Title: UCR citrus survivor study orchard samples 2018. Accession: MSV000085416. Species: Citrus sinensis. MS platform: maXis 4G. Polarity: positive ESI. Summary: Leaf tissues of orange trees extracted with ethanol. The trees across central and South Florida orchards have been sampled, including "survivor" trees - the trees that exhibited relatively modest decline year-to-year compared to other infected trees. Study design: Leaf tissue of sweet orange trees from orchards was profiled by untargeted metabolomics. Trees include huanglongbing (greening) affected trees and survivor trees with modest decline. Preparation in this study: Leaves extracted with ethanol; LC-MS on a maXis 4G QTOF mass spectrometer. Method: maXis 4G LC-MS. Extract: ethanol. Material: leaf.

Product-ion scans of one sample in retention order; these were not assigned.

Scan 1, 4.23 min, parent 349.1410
m/z 349.1415 (100)
m/z 200.1069 (5)
m/z 147.0397 (5)
m/z 233.0825 (4)
m/z 85.0284 (4)
m/z 347.0653 (4)
m/z 173.1278 (4)
m/z 195.0676 (4)
m/z 247.2716 (4)
m/z 347.1965 (4)

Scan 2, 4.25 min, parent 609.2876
m/z 609.2906 (100)
m/z 507.2228 (58)
m/z 379.2444 (44)
m/z 349.1391 (40)
m/z 327.1212 (24)
m/z 289.0522 (23)
m/z 350.1409 (14)
m/z 271.0407 (14)
m/z 277.1785 (13)
m/z 449.1774 (12)

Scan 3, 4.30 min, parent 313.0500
m/z 313.0502 (100)
m/z 243.0068 (20)
m/z 203.0380 (6)
m/z 267.0587 (5)
m/z 257.0771 (5)
m/z 242.9613 (4)
m/z 186.0607 (4)
m/z 182.0940 (4)
m/z 311.1788 (4)
m/z 244.0821 (4)

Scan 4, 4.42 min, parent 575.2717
m/z 296.1256 (100)
m/z 302.1358 (75)
m/z 280.1540 (73)
m/z 573.2510 (45)
m/z 220.1324 (27)
m/z 192.1381 (18)
m/z 297.1281 (18)
m/z 303.1391 (13)
m/z 281.1562 (12)
m/z 248.1269 (12)

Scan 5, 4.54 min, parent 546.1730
m/z 302.0997 (100)
m/z 267.0641 (26)
m/z 303.1030 (16)
m/z 268.0664 (5)
m/z 285.0732 (4)
m/z 287.0427 (4)

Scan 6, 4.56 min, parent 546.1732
m/z 302.0999 (100)
m/z 267.0631 (29)
m/z 303.1035 (16)
m/z 268.0669 (6)
m/z 285.0753 (5)
m/z 287.0425 (4)
m/z 301.1044 (4)

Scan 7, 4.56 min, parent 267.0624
m/z 267.0643 (100)
m/z 251.1986 (5)
m/z 147.0798 (4)
m/z 81.0689 (4)
m/z 136.0359 (4)
m/z 123.1142 (4)
m/z 256.1475 (3)
m/z 229.0505 (3)
m/z 176.1119 (3)
m/z 151.0900 (3)

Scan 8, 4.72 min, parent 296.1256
m/z 296.1260 (100)
m/z 228.0610 (15)
m/z 175.0382 (5)
m/z 254.0838 (3)
m/z 267.0669 (3)
m/z 229.0670 (2)
m/z 248.0378 (2)
m/z 227.0533 (2)
m/z 239.0370 (2)
m/z 253.0857 (2)

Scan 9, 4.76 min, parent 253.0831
m/z 253.0846 (100)
m/z 166.0857 (66)
m/z 107.0478 (23)
m/z 87.0810 (11)
m/z 234.1868 (9)
m/z 234.1525 (8)
m/z 118.0678 (7)
m/z 231.0803 (6)
m/z 210.0846 (6)
m/z 106.0648 (6)

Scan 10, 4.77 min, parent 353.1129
m/z 353.1130 (100)
m/z 298.0577 (16)
m/z 323.0667 (14)
m/z 295.0710 (8)
m/z 325.1175 (6)
m/z 338.0887 (4)
m/z 299.0625 (3)
m/z 324.0683 (3)
m/z 257.0552 (3)
m/z 269.0546 (3)

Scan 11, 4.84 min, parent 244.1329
m/z 188.0701 (100)
m/z 244.1335 (53)
m/z 134.0589 (11)
m/z 189.0732 (11)
m/z 160.0748 (3)

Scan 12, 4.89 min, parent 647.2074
m/z 647.2072 (100)
m/z 134.0584 (90)
m/z 399.1555 (74)
m/z 301.1299 (43)
m/z 395.1106 (22)
m/z 152.0670 (18)
m/z 121.0283 (15)
m/z 349.1447 (12)
m/z 166.0473 (12)
m/z 422.1216 (12)

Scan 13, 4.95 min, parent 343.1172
m/z 343.1185 (100)
m/z 313.0710 (80)
m/z 314.0753 (13)
m/z 285.0745 (12)
m/z 328.0926 (7)
m/z 181.0131 (6)
m/z 286.0753 (6)
m/z 133.0633 (5)
m/z 284.0642 (4)
m/z 312.0637 (4)

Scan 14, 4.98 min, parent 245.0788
m/z 245.0790 (100)
m/z 189.0538 (80)
m/z 131.0473 (23)
m/z 190.0561 (15)
m/z 188.0693 (11)
m/z 187.0375 (11)
m/z 243.0975 (10)
m/z 203.0712 (9)
m/z 213.0815 (6)
m/z 202.0555 (6)

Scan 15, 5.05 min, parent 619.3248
m/z 361.2346 (100)
m/z 281.0785 (74)
m/z 259.1666 (47)
m/z 362.2373 (27)
m/z 183.0787 (15)
m/z 282.0793 (11)
m/z 260.1708 (10)
m/z 125.0556 (9)
m/z 299.0893 (9)
m/z 283.0925 (8)

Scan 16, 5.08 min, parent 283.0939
m/z 283.0945 (100)
m/z 266.1543 (11)
m/z 181.0893 (7)
m/z 259.0622 (3)
m/z 175.0388 (3)
m/z 196.1085 (2)
m/z 223.0715 (2)
m/z 182.0935 (2)
m/z 253.0929 (2)
m/z 213.0502 (2)

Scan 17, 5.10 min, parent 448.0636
m/z 194.0084 (100)
m/z 281.0767 (25)
m/z 448.0665 (16)
m/z 195.0116 (10)
m/z 196.0049 (9)
m/z 165.9769 (9)
m/z 200.1065 (8)
m/z 282.0800 (4)

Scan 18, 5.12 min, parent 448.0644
m/z 200.1073 (100)
m/z 194.0077 (82)
m/z 281.0744 (41)
m/z 448.0641 (32)
m/z 195.0108 (20)
m/z 201.1110 (16)
m/z 158.0584 (14)
m/z 206.0774 (11)
m/z 259.1695 (8)
m/z 429.2216 (8)

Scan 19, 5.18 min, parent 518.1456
m/z 274.0711 (100)
m/z 273.0634 (23)
m/z 259.0966 (21)
m/z 275.0741 (13)
m/z 259.0459 (13)
m/z 259.1662 (10)
m/z 260.1001 (7)
m/z 518.1477 (6)
m/z 515.2247 (4)
m/z 516.2736 (4)

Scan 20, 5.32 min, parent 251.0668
m/z 251.0670 (100)
m/z 134.0592 (14)
m/z 232.1416 (2)
m/z 249.1447 (2)
m/z 99.0422 (2)
m/z 217.1134 (2)
m/z 152.0682 (2)
m/z 194.0931 (2)
m/z 193.0829 (1)
m/z 235.1321 (1)

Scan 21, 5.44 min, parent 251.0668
m/z 251.0675 (100)
m/z 113.0586 (3)
m/z 120.0424 (3)
m/z 121.0456 (1)

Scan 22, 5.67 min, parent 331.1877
m/z 331.1877 (100)
m/z 329.1426 (12)
m/z 299.1278 (5)
m/z 309.0698 (5)
m/z 229.0862 (4)
m/z 291.0628 (4)
m/z 281.0818 (3)
m/z 273.0569 (3)
m/z 165.0678 (3)
m/z 329.2314 (3)

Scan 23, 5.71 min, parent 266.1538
m/z 181.0882 (100)
m/z 266.1553 (91)
m/z 196.1134 (54)
m/z 224.1067 (39)
m/z 168.0797 (23)
m/z 180.0792 (19)
m/z 182.0915 (16)
m/z 194.0958 (14)
m/z 183.1033 (14)
m/z 238.1645 (14)

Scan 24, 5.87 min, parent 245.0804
m/z 245.0812 (100)
m/z 175.0386 (54)
m/z 227.0704 (10)
m/z 217.0851 (8)
m/z 176.0421 (6)
m/z 147.0434 (6)
m/z 189.0535 (4)
m/z 128.0612 (4)
m/z 199.0743 (4)
m/z 171.0795 (3)

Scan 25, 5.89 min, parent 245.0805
m/z 245.0814 (100)
m/z 175.0391 (60)
m/z 189.0542 (17)
m/z 227.0717 (16)
m/z 147.0433 (10)
m/z 131.0481 (8)
m/z 217.0849 (6)
m/z 203.0697 (5)
m/z 176.0425 (4)
m/z 199.0744 (4)

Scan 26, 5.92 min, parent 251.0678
m/z 251.0680 (100)
m/z 141.0187 (10)
m/z 193.0936 (10)
m/z 196.0685 (9)
m/z 234.0296 (7)
m/z 113.0578 (6)
m/z 198.1107 (6)
m/z 144.0691 (6)
m/z 145.0989 (6)
m/z 201.1601 (6)

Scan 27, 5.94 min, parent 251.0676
m/z 195.0646 (100)
m/z 251.0701 (92)
m/z 196.0686 (14)
m/z 197.0661 (12)
m/z 177.0535 (9)
m/z 137.0600 (8)
m/z 162.9448 (6)
m/z 97.9891 (6)
m/z 249.1744 (6)
m/z 113.0576 (5)

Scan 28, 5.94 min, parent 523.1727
m/z 523.1738 (100)
m/z 281.0784 (42)
m/z 296.1258 (33)
m/z 276.0737 (22)
m/z 274.0700 (21)
m/z 275.0722 (21)
m/z 272.0538 (18)
m/z 244.0605 (16)
m/z 521.1592 (14)
m/z 228.0627 (10)

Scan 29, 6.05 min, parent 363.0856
m/z 189.0543 (100)
m/z 131.0481 (27)
m/z 190.0574 (11)
m/z 363.0885 (5)
m/z 132.0524 (3)

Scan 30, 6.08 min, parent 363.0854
m/z 189.0541 (100)
m/z 131.0483 (13)
m/z 361.2351 (11)
m/z 190.0595 (10)
m/z 123.0557 (7)
m/z 347.2219 (5)
m/z 363.0842 (5)
m/z 307.1976 (4)
m/z 289.1809 (3)
m/z 159.0435 (3)

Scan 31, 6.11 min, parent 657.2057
m/z 200.1061 (100)
m/z 397.1221 (26)
m/z 259.0957 (22)
m/z 337.1362 (21)
m/z 243.1003 (18)
m/z 398.1224 (18)
m/z 416.2297 (17)
m/z 189.0539 (17)
m/z 229.0892 (17)
m/z 270.0740 (16)

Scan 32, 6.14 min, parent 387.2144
m/z 387.2146 (100)
m/z 134.0589 (7)
m/z 359.0788 (5)
m/z 349.1421 (3)
m/z 218.1187 (2)
m/z 356.0884 (2)
m/z 331.0746 (2)
m/z 341.0640 (2)
m/z 313.0673 (2)
m/z 369.1061 (2)

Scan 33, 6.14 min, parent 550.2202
m/z 550.2197 (100)
m/z 267.0625 (42)
m/z 495.1919 (22)
m/z 480.1661 (10)
m/z 465.1428 (9)
m/z 268.0663 (6)
m/z 520.2090 (4)
m/z 496.1924 (4)
m/z 481.1679 (3)
m/z 306.1442 (3)

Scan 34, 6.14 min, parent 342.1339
m/z 120.0440 (100)
m/z 204.1026 (36)
m/z 340.1194 (21)
m/z 310.0701 (8)
m/z 121.0463 (7)
m/z 121.0277 (7)
m/z 264.0627 (5)
m/z 161.0946 (5)
m/z 342.1335 (3)
m/z 205.1033 (3)

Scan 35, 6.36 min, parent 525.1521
m/z 525.1533 (100)
m/z 267.0621 (47)
m/z 282.1487 (47)
m/z 265.0827 (24)
m/z 236.1434 (21)
m/z 196.1120 (20)
m/z 253.0478 (17)
m/z 264.1383 (14)
m/z 281.0792 (14)
m/z 224.1059 (13)

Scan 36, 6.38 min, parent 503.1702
m/z 189.0531 (100)
m/z 259.0962 (84)
m/z 175.0391 (40)
m/z 203.0698 (32)
m/z 243.1022 (31)
m/z 267.1021 (25)
m/z 281.1152 (21)
m/z 257.1176 (21)
m/z 260.0983 (20)
m/z 245.0802 (19)

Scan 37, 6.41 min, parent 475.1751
m/z 203.0697 (100)
m/z 175.0383 (58)
m/z 245.0797 (37)
m/z 229.0858 (34)
m/z 231.1003 (33)
m/z 187.0395 (21)
m/z 204.0734 (17)
m/z 251.0679 (17)
m/z 245.1181 (13)
m/z 189.0545 (13)

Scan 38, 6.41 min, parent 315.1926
m/z 315.1935 (100)
m/z 313.2345 (18)
m/z 295.2852 (3)
m/z 259.0916 (3)
m/z 243.1055 (2)
m/z 313.1444 (2)
m/z 154.0780 (2)
m/z 286.0713 (2)
m/z 211.0694 (2)
m/z 175.0378 (2)

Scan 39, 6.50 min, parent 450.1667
m/z 450.1666 (100)
m/z 251.0678 (85)
m/z 222.0887 (43)
m/z 223.0930 (11)
m/z 252.0713 (10)
m/z 311.2608 (7)
m/z 240.0973 (6)
m/z 306.1768 (5)
m/z 200.1102 (3)
m/z 368.0856 (3)

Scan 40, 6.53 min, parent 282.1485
m/z 134.0606 (100)
m/z 282.1519 (70)
m/z 224.1065 (40)
m/z 264.1384 (31)
m/z 221.1166 (27)
m/z 182.0950 (26)
m/z 236.1487 (23)
m/z 192.0781 (21)
m/z 237.1444 (20)
m/z 194.0950 (20)

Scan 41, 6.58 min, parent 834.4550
m/z 511.3394 (100)
m/z 324.1217 (76)
m/z 512.3416 (34)
m/z 325.1263 (15)
m/z 294.0747 (14)
m/z 245.1165 (6)
m/z 513.3473 (5)
m/z 267.0983 (5)
m/z 354.1337 (5)
m/z 529.3478 (3)

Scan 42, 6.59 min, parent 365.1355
m/z 365.1358 (100)
m/z 335.1257 (10)
m/z 336.1313 (2)
m/z 363.2411 (1)

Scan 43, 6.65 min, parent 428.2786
m/z 428.2793 (100)
m/z 121.0272 (70)
m/z 180.0641 (19)
m/z 266.1375 (16)
m/z 207.1005 (7)
m/z 164.0686 (7)
m/z 122.0304 (6)
m/z 166.0487 (5)
m/z 107.0474 (3)
m/z 267.1416 (3)

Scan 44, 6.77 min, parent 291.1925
m/z 291.1928 (100)
m/z 251.0696 (15)
m/z 151.0959 (11)
m/z 89.0574 (4)
m/z 229.0872 (3)
m/z 85.1022 (2)
m/z 133.0852 (2)
m/z 276.0807 (1)
m/z 269.0763 (1)
m/z 252.0764 (1)

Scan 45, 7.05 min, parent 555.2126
m/z 272.0546 (100)
m/z 555.2120 (91)
m/z 274.0708 (78)
m/z 244.0597 (68)
m/z 273.0597 (22)
m/z 298.0699 (18)
m/z 354.0962 (16)
m/z 324.1251 (14)
m/z 310.1066 (13)
m/z 275.0736 (12)

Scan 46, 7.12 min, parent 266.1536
m/z 266.1547 (100)
m/z 181.0880 (58)
m/z 196.1122 (43)
m/z 193.0881 (21)
m/z 192.0805 (18)
m/z 180.0819 (17)
m/z 208.1115 (15)
m/z 182.0958 (11)
m/z 168.0801 (10)
m/z 248.1438 (10)

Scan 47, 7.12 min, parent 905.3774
m/z 464.1835 (100)
m/z 265.0831 (77)
m/z 465.1867 (29)
m/z 222.0885 (11)
m/z 266.0865 (11)
m/z 200.1064 (5)
m/z 466.1913 (4)

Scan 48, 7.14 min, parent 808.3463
m/z 464.1837 (100)
m/z 265.0833 (66)
m/z 465.1865 (28)
m/z 222.0887 (10)
m/z 266.0873 (9)
m/z 367.1525 (6)
m/z 340.1541 (5)
m/z 471.1799 (4)
m/z 466.1915 (4)

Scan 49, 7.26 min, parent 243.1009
m/z 243.1019 (100)
m/z 189.0537 (69)
m/z 131.0487 (39)
m/z 187.0387 (19)
m/z 201.0531 (17)
m/z 175.0386 (14)
m/z 159.0429 (11)
m/z 190.0570 (11)
m/z 173.0606 (7)
m/z 213.0507 (5)

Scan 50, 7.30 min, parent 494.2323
m/z 494.2308 (100)
m/z 213.0548 (50)
m/z 476.2229 (47)
m/z 265.0835 (47)
m/z 236.1489 (41)
m/z 224.1417 (35)
m/z 422.1769 (33)
m/z 266.1528 (28)
m/z 184.0753 (25)
m/z 477.2239 (20)

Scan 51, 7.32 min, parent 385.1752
m/z 134.0591 (100)
m/z 232.0958 (40)
m/z 385.1761 (34)
m/z 234.1126 (19)
m/z 187.0735 (12)
m/z 135.0627 (12)
m/z 161.0964 (12)
m/z 189.0897 (8)
m/z 233.1013 (6)
m/z 152.0699 (6)

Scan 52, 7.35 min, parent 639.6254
m/z 331.3103 (100)
m/z 243.2344 (26)
m/z 332.3140 (21)
m/z 81.0517 (17)
m/z 111.0694 (14)
m/z 169.1275 (5)
m/z 244.2385 (4)

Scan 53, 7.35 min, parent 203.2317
m/z 203.2320 (100)
m/z 147.1547 (29)
m/z 133.1347 (20)
m/z 119.1161 (20)
m/z 95.1093 (19)
m/z 161.1738 (13)
m/z 105.0960 (10)
m/z 109.1289 (10)
m/z 121.1323 (9)
m/z 107.1127 (8)

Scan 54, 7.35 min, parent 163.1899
m/z 163.1898 (100)
m/z 107.1128 (68)
m/z 81.0902 (31)
m/z 121.1311 (7)
m/z 95.1096 (6)
m/z 93.0932 (6)
m/z 79.0744 (5)
m/z 135.1510 (3)

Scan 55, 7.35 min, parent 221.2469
m/z 221.2476 (100)
m/z 203.2313 (99)
m/z 147.1546 (28)
m/z 95.1090 (20)
m/z 133.1345 (19)
m/z 204.2354 (18)
m/z 135.1519 (16)
m/z 119.1160 (15)
m/z 149.1699 (15)
m/z 163.1895 (14)

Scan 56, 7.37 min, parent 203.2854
m/z 147.1934 (100)
m/z 133.1702 (82)
m/z 119.1468 (77)
m/z 121.1633 (46)
m/z 81.1116 (46)
m/z 107.1407 (39)
m/z 105.1244 (34)
m/z 148.1958 (16)
m/z 134.1754 (15)
m/z 159.1976 (9)

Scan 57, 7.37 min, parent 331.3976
m/z 81.0725 (100)
m/z 243.2995 (89)
m/z 111.0988 (76)
m/z 331.3972 (38)
m/z 147.1938 (21)
m/z 81.1113 (17)
m/z 133.1717 (16)
m/z 244.3026 (15)
m/z 169.1703 (13)
m/z 107.1413 (12)

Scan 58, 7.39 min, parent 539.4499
m/z 539.4510 (100)
m/z 267.2031 (39)
m/z 295.2498 (11)
m/z 161.1442 (8)
m/z 321.2779 (7)
m/z 268.2080 (6)
m/z 439.4374 (6)
m/z 296.2524 (5)
m/z 341.3534 (4)
m/z 281.2255 (4)

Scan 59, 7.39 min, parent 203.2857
m/z 147.1930 (100)
m/z 133.1698 (94)
m/z 119.1468 (81)
m/z 93.1180 (52)
m/z 107.1407 (51)
m/z 105.1233 (30)
m/z 81.1119 (29)
m/z 148.1954 (23)
m/z 192.1364 (18)
m/z 95.1124 (17)

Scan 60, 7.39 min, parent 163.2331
m/z 107.1415 (100)
m/z 81.1116 (39)
m/z 79.0940 (19)
m/z 93.1158 (13)
m/z 108.1458 (8)
m/z 91.1010 (7)
m/z 143.0990 (3)

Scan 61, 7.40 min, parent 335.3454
m/z 335.3457 (100)
m/z 109.1298 (13)
m/z 95.1094 (11)
m/z 121.1335 (9)
m/z 81.0897 (8)
m/z 107.1141 (6)
m/z 123.1494 (5)
m/z 79.0737 (5)
m/z 131.1191 (4)
m/z 145.1383 (4)

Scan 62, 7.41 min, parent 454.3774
m/z 454.3783 (100)
m/z 292.1943 (45)
m/z 180.1119 (36)
m/z 121.0596 (19)
m/z 229.1464 (18)
m/z 86.0455 (9)
m/z 164.1120 (9)
m/z 293.1987 (7)
m/z 113.0882 (7)
m/z 175.0838 (6)

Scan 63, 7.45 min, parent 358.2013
m/z 256.1335 (100)
m/z 226.0851 (19)
m/z 257.1392 (17)
m/z 224.1041 (11)
m/z 358.2018 (7)
m/z 172.0740 (4)
m/z 241.1108 (3)
m/z 225.1126 (3)

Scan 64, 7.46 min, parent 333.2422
m/z 333.2436 (100)
m/z 95.0844 (57)
m/z 81.0692 (52)
m/z 123.1167 (32)
m/z 109.1011 (32)
m/z 315.2327 (23)
m/z 137.1326 (16)
m/z 93.0707 (14)
m/z 277.1780 (13)
m/z 133.1007 (9)

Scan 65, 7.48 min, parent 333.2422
m/z 333.2439 (100)
m/z 81.0702 (60)
m/z 109.1007 (51)
m/z 95.0854 (41)
m/z 123.1159 (24)
m/z 121.1001 (23)
m/z 135.1163 (18)
m/z 119.0859 (14)
m/z 245.1528 (11)
m/z 137.1279 (10)

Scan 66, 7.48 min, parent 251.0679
m/z 210.1286 (100)
m/z 251.0692 (58)
m/z 194.0942 (38)
m/z 220.1163 (28)
m/z 195.0673 (24)
m/z 195.1077 (20)
m/z 235.1336 (20)
m/z 180.0784 (19)
m/z 218.9922 (18)
m/z 168.0805 (17)

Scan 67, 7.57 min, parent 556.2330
m/z 556.2316 (100)
m/z 340.1176 (35)
m/z 284.0541 (28)
m/z 256.0590 (25)
m/z 312.1222 (14)
m/z 181.0878 (7)
m/z 341.1183 (6)
m/z 196.1120 (6)
m/z 500.1683 (6)
m/z 272.0553 (6)

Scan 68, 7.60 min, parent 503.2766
m/z 503.2770 (100)
m/z 501.2611 (15)
m/z 264.1382 (10)
m/z 445.2340 (8)
m/z 259.1666 (6)
m/z 265.0851 (5)
m/z 485.2657 (5)
m/z 266.1530 (3)
m/z 236.1436 (3)
m/z 189.0548 (3)

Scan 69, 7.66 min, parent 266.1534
m/z 266.1539 (100)
m/z 193.0874 (27)
m/z 192.0807 (27)
m/z 208.1153 (18)
m/z 238.1602 (17)
m/z 222.1253 (11)
m/z 181.0882 (10)
m/z 209.0793 (10)
m/z 224.1054 (10)
m/z 223.1351 (8)

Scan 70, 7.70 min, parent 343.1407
m/z 123.0114 (100)
m/z 243.1141 (62)
m/z 343.1394 (38)
m/z 81.0108 (10)
m/z 141.0176 (10)
m/z 163.1077 (10)
m/z 135.0307 (10)
m/z 244.1165 (8)
m/z 133.0670 (7)
m/z 134.0260 (6)

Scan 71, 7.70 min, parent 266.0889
m/z 266.0901 (100)
m/z 193.0410 (20)
m/z 192.0337 (18)
m/z 196.0623 (15)
m/z 181.0437 (14)
m/z 238.0989 (14)
m/z 168.0388 (12)
m/z 180.0354 (11)
m/z 236.0505 (10)
m/z 194.0486 (9)

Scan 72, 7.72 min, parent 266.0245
m/z 266.0234 (100)
m/z 192.9957 (23)
m/z 208.0107 (21)
m/z 191.9893 (20)
m/z 238.0445 (17)
m/z 179.9902 (12)
m/z 180.9984 (9)
m/z 166.9902 (9)
m/z 209.9888 (9)
m/z 182.0118 (8)

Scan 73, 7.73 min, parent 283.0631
m/z 189.0083 (100)
m/z 283.0632 (34)
m/z 271.0137 (31)
m/z 131.0164 (24)
m/z 262.0102 (18)
m/z 159.0036 (9)
m/z 280.0169 (9)
m/z 203.0203 (8)
m/z 190.0107 (8)
m/z 155.0486 (4)

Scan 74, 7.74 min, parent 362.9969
m/z 189.0084 (100)
m/z 131.0166 (19)
m/z 190.0100 (13)
m/z 362.9986 (6)
m/z 159.0030 (4)
m/z 191.0143 (3)

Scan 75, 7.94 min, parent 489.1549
m/z 203.0705 (100)
m/z 245.0808 (93)
m/z 361.2751 (29)
m/z 486.2704 (22)
m/z 246.0847 (15)
m/z 175.0393 (14)
m/z 148.9969 (12)
m/z 204.0739 (11)
m/z 362.2780 (10)
m/z 487.2675 (8)

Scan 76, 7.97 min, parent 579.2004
m/z 579.2008 (100)
m/z 335.1266 (60)
m/z 334.1182 (16)
m/z 336.1290 (16)
m/z 268.0714 (14)
m/z 251.0687 (13)
m/z 267.0631 (12)
m/z 349.1420 (11)
m/z 353.1388 (10)
m/z 510.1285 (8)

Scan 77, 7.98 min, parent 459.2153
m/z 337.2749 (100)
m/z 441.2064 (42)
m/z 459.2167 (22)
m/z 442.2091 (15)
m/z 427.1899 (14)
m/z 183.0411 (13)
m/z 229.0867 (10)
m/z 399.1948 (9)
m/z 201.0518 (6)
m/z 95.0855 (6)

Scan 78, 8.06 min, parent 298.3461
m/z 298.3467 (100)
m/z 241.0855 (17)
m/z 242.0874 (4)
m/z 175.0377 (3)
m/z 195.0803 (2)
m/z 231.1026 (2)
m/z 187.0377 (2)
m/z 223.0750 (2)
m/z 257.0831 (1)
m/z 224.0754 (1)

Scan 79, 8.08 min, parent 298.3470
m/z 298.3471 (100)
m/z 241.0857 (37)
m/z 242.0895 (8)
m/z 187.0390 (5)
m/z 223.0746 (4)
m/z 195.0786 (4)
m/z 159.0426 (2)
m/z 243.0931 (1)
m/z 213.0917 (1)
m/z 175.0382 (1)

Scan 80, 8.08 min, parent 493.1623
m/z 493.1628 (100)
m/z 134.0594 (72)
m/z 265.0819 (32)
m/z 250.1585 (14)
m/z 473.2108 (13)
m/z 474.2093 (10)
m/z 317.1779 (10)
m/z 135.0653 (7)
m/z 196.1132 (7)
m/z 251.0676 (7)

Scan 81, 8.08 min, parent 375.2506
m/z 375.2517 (100)
m/z 285.2224 (13)
m/z 373.2543 (9)
m/z 185.1319 (6)
m/z 159.1181 (5)
m/z 267.2104 (5)
m/z 359.2649 (5)
m/z 213.0554 (5)
m/z 161.1301 (5)
m/z 164.1546 (4)

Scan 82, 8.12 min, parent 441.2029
m/z 265.0837 (100)
m/z 441.2035 (61)
m/z 266.0864 (19)
m/z 109.1031 (6)
m/z 193.0484 (4)
m/z 183.0427 (4)
m/z 161.1285 (4)

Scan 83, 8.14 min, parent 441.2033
m/z 265.0831 (100)
m/z 441.2037 (72)
m/z 109.1003 (50)
m/z 266.0850 (13)
m/z 193.0532 (7)
m/z 259.2036 (6)
m/z 283.2653 (5)
m/z 187.1512 (5)
m/z 161.1313 (4)
m/z 175.1447 (4)

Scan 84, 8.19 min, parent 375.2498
m/z 375.2517 (100)
m/z 121.0276 (51)
m/z 373.2274 (4)
m/z 311.1646 (3)
m/z 105.0678 (2)
m/z 163.1506 (2)
m/z 271.2047 (2)
m/z 280.0969 (2)
m/z 302.9143 (2)
m/z 131.0015 (2)

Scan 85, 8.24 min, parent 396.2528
m/z 166.0492 (100)
m/z 396.2539 (88)
m/z 121.0276 (75)
m/z 328.1900 (28)
m/z 150.0543 (17)
m/z 234.1130 (9)
m/z 161.1326 (8)
m/z 167.0527 (7)
m/z 163.1470 (5)
m/z 329.1955 (5)

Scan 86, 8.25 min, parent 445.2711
m/z 183.0419 (100)
m/z 155.0107 (31)
m/z 98.9831 (18)
m/z 443.2169 (11)
m/z 443.3268 (10)
m/z 343.1528 (10)
m/z 443.2992 (9)
m/z 445.2756 (8)
m/z 161.1322 (8)
m/z 144.0860 (7)

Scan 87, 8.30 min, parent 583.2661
m/z 583.2665 (100)
m/z 481.1985 (29)
m/z 341.1715 (26)
m/z 189.0531 (19)
m/z 483.1776 (13)
m/z 265.0826 (12)
m/z 482.2010 (9)
m/z 281.1181 (8)
m/z 340.1155 (7)
m/z 203.0693 (7)

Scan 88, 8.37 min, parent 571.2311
m/z 287.1276 (100)
m/z 329.1389 (94)
m/z 231.0649 (86)
m/z 345.2398 (40)
m/z 338.1030 (38)
m/z 273.0747 (35)
m/z 252.1745 (22)
m/z 351.1212 (22)
m/z 310.1075 (21)
m/z 347.2544 (20)

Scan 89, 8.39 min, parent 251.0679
m/z 234.1273 (100)
m/z 235.1349 (89)
m/z 220.1096 (69)
m/z 251.0666 (44)
m/z 196.1111 (26)
m/z 180.0820 (22)
m/z 195.1026 (17)
m/z 205.0860 (15)
m/z 204.0782 (14)
m/z 193.0947 (13)

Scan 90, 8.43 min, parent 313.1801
m/z 189.0545 (100)
m/z 313.1808 (100)
m/z 257.1182 (85)
m/z 215.0706 (41)
m/z 201.0542 (23)
m/z 173.0604 (19)
m/z 258.1212 (18)
m/z 161.0591 (12)
m/z 190.0581 (10)
m/z 187.0755 (8)

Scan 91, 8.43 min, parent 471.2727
m/z 471.2724 (100)
m/z 293.1776 (7)
m/z 243.1009 (7)
m/z 229.0836 (6)
m/z 189.0517 (5)
m/z 329.2045 (3)
m/z 184.1107 (3)
m/z 185.1144 (3)
m/z 145.0999 (2)
m/z 161.1300 (2)

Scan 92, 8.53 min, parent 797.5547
m/z 445.2926 (100)
m/z 375.2505 (27)
m/z 446.2971 (26)
m/z 343.2245 (26)
m/z 285.1831 (17)
m/z 241.1567 (11)
m/z 125.0564 (8)
m/z 376.2530 (7)
m/z 344.2277 (6)
m/z 447.2983 (5)

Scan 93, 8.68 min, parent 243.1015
m/z 243.1018 (100)
m/z 189.0549 (90)
m/z 131.0490 (34)
m/z 201.0540 (21)
m/z 159.0428 (17)
m/z 173.0593 (12)
m/z 175.0410 (10)
m/z 187.0368 (7)
m/z 185.0606 (6)
m/z 188.0438 (6)

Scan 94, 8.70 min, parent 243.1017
m/z 243.1019 (100)
m/z 189.0548 (86)
m/z 131.0490 (46)
m/z 187.0402 (26)
m/z 201.0544 (20)
m/z 175.0364 (13)
m/z 173.0596 (11)
m/z 159.0456 (8)
m/z 190.0602 (8)
m/z 203.0702 (6)

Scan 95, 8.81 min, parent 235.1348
m/z 235.1337 (100)
m/z 220.1102 (43)
m/z 204.0788 (27)
m/z 219.1022 (24)
m/z 218.0934 (15)
m/z 221.1166 (11)
m/z 178.0739 (11)
m/z 233.1143 (6)
m/z 180.0823 (5)
m/z 182.1068 (5)

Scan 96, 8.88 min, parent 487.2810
m/z 487.2823 (100)
m/z 250.1594 (58)
m/z 245.0812 (48)
m/z 329.1382 (40)
m/z 234.1273 (31)
m/z 227.0706 (30)
m/z 148.9978 (26)
m/z 235.1356 (19)
m/z 220.1120 (16)
m/z 485.2637 (13)

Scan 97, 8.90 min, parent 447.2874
m/z 183.0402 (100)
m/z 177.0537 (54)
m/z 155.0096 (45)
m/z 433.2602 (40)
m/z 198.1279 (21)
m/z 98.9843 (19)
m/z 445.2377 (18)
m/z 145.0291 (15)
m/z 182.0971 (15)
m/z 336.1299 (14)

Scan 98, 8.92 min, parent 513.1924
m/z 513.1947 (100)
m/z 255.0651 (29)
m/z 259.0403 (25)
m/z 227.0713 (19)
m/z 251.0701 (16)
m/z 245.0814 (14)
m/z 435.3658 (13)
m/z 411.1187 (12)
m/z 329.1361 (10)
m/z 260.0424 (8)

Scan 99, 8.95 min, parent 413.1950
m/z 255.0645 (100)
m/z 329.1365 (79)
m/z 311.1259 (79)
m/z 256.0664 (37)
m/z 330.1414 (24)
m/z 273.0772 (22)
m/z 312.1309 (19)
m/z 411.3029 (12)
m/z 152.1081 (10)
m/z 245.0784 (9)

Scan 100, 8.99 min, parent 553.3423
m/z 252.1743 (100)
m/z 253.1763 (27)
m/z 196.1113 (25)
m/z 181.0876 (14)
m/z 268.1706 (14)
m/z 250.1605 (7)
m/z 184.1117 (7)
m/z 266.1529 (6)
m/z 182.0940 (6)
m/z 197.1162 (5)

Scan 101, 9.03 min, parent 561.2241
m/z 561.2242 (100)
m/z 265.0839 (20)
m/z 229.0863 (18)
m/z 397.0670 (11)
m/z 291.0989 (8)
m/z 493.1637 (7)
m/z 477.1324 (7)
m/z 494.1656 (5)
m/z 251.0686 (4)
m/z 559.3092 (4)

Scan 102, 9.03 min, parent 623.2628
m/z 623.2634 (100)
m/z 338.1008 (56)
m/z 580.1979 (49)
m/z 579.2353 (33)
m/z 621.2650 (27)
m/z 545.3971 (19)
m/z 310.1081 (18)
m/z 339.1071 (17)
m/z 581.1979 (16)
m/z 340.1152 (14)

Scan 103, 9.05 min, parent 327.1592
m/z 327.1594 (100)
m/z 239.0688 (28)
m/z 271.0974 (26)
m/z 297.1125 (25)
m/z 285.1120 (18)
m/z 255.0635 (9)
m/z 253.0857 (8)
m/z 241.0491 (7)
m/z 272.0999 (7)
m/z 259.0979 (7)

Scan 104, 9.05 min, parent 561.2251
m/z 561.2258 (100)
m/z 265.0826 (28)
m/z 229.0857 (13)
m/z 397.0668 (12)
m/z 493.1662 (11)
m/z 477.1337 (9)
m/z 319.1335 (7)
m/z 291.0978 (7)
m/z 266.0871 (6)
m/z 306.1195 (6)

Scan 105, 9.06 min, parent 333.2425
m/z 333.2434 (100)
m/z 81.0696 (33)
m/z 95.0849 (32)
m/z 109.1007 (31)
m/z 123.1168 (21)
m/z 137.1324 (13)
m/z 315.2328 (11)
m/z 313.2741 (10)
m/z 239.2361 (7)
m/z 121.1001 (6)

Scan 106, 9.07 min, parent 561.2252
m/z 561.2256 (100)
m/z 265.0831 (35)
m/z 397.0665 (16)
m/z 291.1005 (16)
m/z 493.1608 (13)
m/z 229.0883 (11)
m/z 477.1326 (8)
m/z 398.0718 (8)
m/z 306.1227 (7)
m/z 266.0863 (5)

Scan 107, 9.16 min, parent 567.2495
m/z 272.0549 (100)
m/z 521.2100 (70)
m/z 244.0587 (62)
m/z 567.2493 (50)
m/z 250.1578 (46)
m/z 273.0579 (26)
m/z 522.2052 (19)
m/z 274.0669 (17)
m/z 251.1633 (17)
m/z 523.2168 (16)

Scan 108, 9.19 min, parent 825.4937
m/z 445.2940 (100)
m/z 343.2257 (93)
m/z 181.0835 (70)
m/z 446.2973 (25)
m/z 344.2298 (21)
m/z 182.0873 (7)
m/z 403.1883 (6)
m/z 447.3015 (6)
m/z 313.1468 (4)
m/z 381.2044 (3)

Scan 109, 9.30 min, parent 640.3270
m/z 166.0493 (100)
m/z 396.2523 (78)
m/z 203.0691 (70)
m/z 640.3292 (58)
m/z 121.0283 (20)
m/z 397.2565 (20)
m/z 175.0368 (19)
m/z 161.1316 (18)
m/z 150.0535 (17)
m/z 596.3986 (16)

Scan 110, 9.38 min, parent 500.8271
m/z 498.3928 (100)
m/z 500.8288 (23)
m/z 133.1008 (4)
m/z 121.1015 (3)
m/z 213.1622 (3)
m/z 187.1484 (3)
m/z 337.2907 (3)

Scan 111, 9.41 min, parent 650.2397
m/z 650.2418 (100)
m/z 338.1028 (66)
m/z 340.1155 (44)
m/z 310.1073 (44)
m/z 339.1082 (24)
m/z 254.1197 (15)
m/z 284.0535 (13)
m/z 310.0721 (10)
m/z 311.1076 (10)
m/z 257.0801 (9)

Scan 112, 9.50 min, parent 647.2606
m/z 647.2631 (100)
m/z 403.1882 (54)
m/z 402.1795 (22)
m/z 404.1913 (17)
m/z 254.1170 (17)
m/z 387.1572 (11)
m/z 265.0836 (8)
m/z 388.1629 (4)
m/z 338.1012 (3)
m/z 267.0629 (3)

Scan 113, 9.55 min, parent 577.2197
m/z 577.2222 (100)
m/z 265.0851 (33)
m/z 396.2536 (20)
m/z 575.2444 (19)
m/z 349.1410 (16)
m/z 575.2053 (13)
m/z 574.4008 (13)
m/z 346.2437 (12)
m/z 166.0490 (11)
m/z 234.1229 (11)

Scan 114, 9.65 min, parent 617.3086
m/z 617.3078 (100)
m/z 373.2334 (54)
m/z 374.2387 (16)
m/z 357.2392 (9)
m/z 281.0789 (6)
m/z 196.1094 (5)
m/z 440.2405 (5)
m/z 267.0605 (5)
m/z 614.4390 (5)
m/z 340.1143 (5)

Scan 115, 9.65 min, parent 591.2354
m/z 591.2354 (100)
m/z 349.1401 (36)
m/z 203.0706 (36)
m/z 589.2725 (26)
m/z 245.0790 (21)
m/z 248.1453 (12)
m/z 350.2120 (12)
m/z 350.1426 (11)
m/z 265.0850 (11)
m/z 175.0368 (10)

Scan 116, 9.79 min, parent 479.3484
m/z 479.3508 (100)
m/z 353.3040 (32)
m/z 477.3360 (17)
m/z 251.0690 (5)
m/z 354.3063 (4)
m/z 183.0413 (3)
m/z 407.2958 (3)
m/z 201.0556 (3)
m/z 269.0764 (3)
m/z 109.0999 (2)

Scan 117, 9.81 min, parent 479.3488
m/z 479.3501 (100)
m/z 353.3060 (24)
m/z 477.3342 (24)
m/z 354.3118 (5)
m/z 183.0412 (5)
m/z 251.0664 (3)
m/z 127.0152 (3)
m/z 159.0484 (2)
m/z 407.2932 (1)
m/z 121.1021 (1)

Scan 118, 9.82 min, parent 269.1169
m/z 269.1179 (100)
m/z 189.0548 (72)
m/z 131.0487 (22)
m/z 190.0567 (12)
m/z 199.0380 (10)
m/z 159.0429 (8)
m/z 203.0709 (6)
m/z 132.0526 (4)
m/z 175.0346 (4)
m/z 239.0671 (4)
